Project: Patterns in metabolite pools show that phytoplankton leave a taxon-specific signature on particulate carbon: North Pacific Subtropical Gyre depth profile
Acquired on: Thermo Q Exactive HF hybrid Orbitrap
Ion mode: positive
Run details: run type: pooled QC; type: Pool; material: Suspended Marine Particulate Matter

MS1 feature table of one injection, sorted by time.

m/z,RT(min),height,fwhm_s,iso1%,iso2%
126.067,0.80,8.1e4,3,-,-
306.766,0.80,7.5e4,5,-,-
175.949,0.80,6.8e4,6,-,-
115.958,0.80,5.7e4,2,-,-
297.933,0.80,5.4e4,7,-,-
255.011,0.80,5.2e4,20,-,-
392.035,0.81,3.6e5,2,-,-
229.043,0.81,2.8e5,2,-,-
208.530,0.81,2.7e5,2,-,-
136.062,0.81,2.3e5,2,-,-
187.058,0.81,2.0e5,2,-,-
226.550,0.81,2.0e5,2,-,-
206.037,0.81,1.6e5,2,-,-
166.086,0.81,1.6e5,2,-,-
237.032,0.81,1.6e5,2,-,-
217.535,0.81,1.6e5,2,-,-
454.979,0.81,1.3e5,2,-,-
216.518,0.81,1.2e5,2,-,-
443.013,0.81,1.0e5,1,-,-
215.042,0.81,1.0e5,1,-,-
432.030,0.81,9.1e4,1,-,-
234.539,0.81,9.0e4,2,-,-
181.072,0.81,8.6e4,7,-,-
214.026,0.81,8.3e4,1,-,-
128.951,0.81,8.0e4,5,-,-
421.031,0.81,8.0e4,1,-,-
352.059,0.81,6.9e4,1,-,-
185.092,0.81,6.8e4,2,-,-
130.967,0.81,6.6e4,5,-,-
157.046,0.81,5.9e4,6,-,-
233.150,0.81,5.3e4,3,-,-
169.978,0.81,5.3e4,4,-,-
316.978,0.81,5.0e4,4,-,-
210.914,0.81,4.5e4,5,-,-
228.924,0.81,1.2e5,18,-,-
171.993,0.81,9.9e4,6,-,-
339.996,0.81,5.3e4,3,-,-
156.102,0.81,4.1e4,2,-,-
180.575,0.82,7.6e4,2,-,-
97.040,0.82,5.0e4,2,-,-
199.988,0.82,4.6e4,4,-,-
180.002,0.82,4.0e4,5,-,-
269.111,0.82,7.6e4,1,-,-
148.977,0.82,7.1e4,5,-,-
169.564,0.82,6.1e4,17,-,-
165.051,0.82,4.4e4,3,-,-
141.066,0.83,3.4e5,4,-,-
202.033,0.84,3.4e5,2,-,-
184.980,0.84,2.8e5,2,-,-
246.964,0.84,2.3e5,2,-,-
191.034,0.84,2.2e5,2,-,-
161.063,0.84,2.2e5,6,-,-
96.045,0.84,1.8e5,2,-,-
232.061,0.84,1.7e5,2,-,-
162.998,0.84,1.4e5,2,-,-
244.014,0.84,1.3e5,2,-,-
209.045,0.84,1.1e5,2,-,-
185.049,0.84,9.0e4,2,-,-
179.017,0.84,8.7e4,2,-,-
180.070,0.84,8.6e4,1,-,-
282.928,0.84,7.9e4,2,-,-
187.009,0.84,7.7e4,2,-,-
157.054,0.84,7.7e4,1,-,-
248.961,0.84,7.6e4,1,-,-
229.079,0.84,7.1e4,1,-,-
243.059,0.84,6.9e4,1,-,-
177.051,0.84,6.5e4,1,-,-
308.954,0.84,6.3e4,2,-,-
208.065,0.84,5.9e4,1,-,-
234.998,0.84,5.8e4,1,-,-
246.011,0.84,5.3e4,1,-,-
330.936,0.84,5.1e4,1,-,-
174.992,0.84,4.5e4,1,-,-
220.998,0.84,4.4e4,1,-,-
182.030,0.84,2.3e5,2,-,-
200.041,0.84,1.8e5,2,-,-
223.057,0.84,1.6e5,2,-,-
198.008,0.84,1.3e5,2,-,-
239.034,0.84,1.2e5,23,-,-
242.939,0.84,8.9e4,2,-,-
304.922,0.84,8.2e4,2,-,-
268.104,0.84,8.2e4,1,-,-
228.035,0.84,8.1e4,1,-,-
188.053,0.84,6.8e4,1,-,-
284.925,0.84,6.2e4,2,-,-
205.020,0.84,4.8e4,1,-,-
254.043,0.84,4.5e4,1,-,-
689.212,0.84,3.2e4,3,-,-
99.056,0.85,3.3e5,8,-,-
130.098,0.85,2.8e5,2,-,-
117.066,0.85,2.3e5,7,-,-
172.957,0.85,2.1e5,6,-,-
114.067,0.85,1.9e5,7,-,-
215.016,0.85,1.8e5,4,-,-
112.087,0.85,1.2e5,7,-,-
139.098,0.85,1.1e5,6,-,-
236.998,0.85,9.8e4,3,-,-
150.103,0.85,8.8e4,5,-,-
208.653,0.85,7.1e4,5,-,-
260.161,0.85,6.8e4,4,-,-
